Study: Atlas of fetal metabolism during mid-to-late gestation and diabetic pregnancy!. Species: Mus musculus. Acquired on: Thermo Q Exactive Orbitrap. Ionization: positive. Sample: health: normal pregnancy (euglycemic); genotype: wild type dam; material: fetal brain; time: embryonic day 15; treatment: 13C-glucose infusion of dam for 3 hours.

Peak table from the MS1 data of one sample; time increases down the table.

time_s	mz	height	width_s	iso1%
1236	134.081	5.7e3	208	-
1236	223.953	5.2e3	146	-
1240	406.885	8.3e3	153	-
1240	112.076	4.7e3	39	-
1240	101.060	4.1e3	56	-
1240	354.034	3.9e3	35	-
1243	123.007	4.2e3	45	-
1247	164.929	1.2e4	173	-
1247	206.943	9.5e3	157	-
1247	423.181	5.9e3	129	-
1250	212.062	6.0e4	77	8
1250	212.125	3.7e4	21	-
1250	118.005	5.8e3	142	-
1250	171.088	5.1e3	95	-
1250	258.927	4.7e3	125	-
1250	205.118	4.5e3	116	-
1250	199.014	4.4e3	35	-
1250	169.096	3.9e3	35	-
1254	142.005	2.4e4	167	-
1254	340.914	1.8e4	166	-
1254	122.970	4.5e3	118	-
1254	103.087	4.3e3	35	-
1257	297.959	3.1e4	180	-
1257	165.067	1.4e4	184	-
1257	222.945	8.3e3	157	-
1257	384.903	7.1e3	153	-
1257	240.047	6.9e3	157	-
1257	251.992	4.7e3	32	-
1257	121.973	4.6e3	28	-
1261	218.948	2.1e4	164	-
1261	274.958	8.4e3	153	-
1261	280.982	5.8e3	139	-
1264	143.048	6.6e3	174	-
1264	360.900	6.6e3	132	-
1264	218.983	6.2e3	146	-
1264	250.932	5.2e3	139	-
1268	212.129	6.5e4	31	8
1268	198.000	3.5e4	177	-
1268	228.950	1.0e4	164	-
1268	437.896	7.1e3	146	-
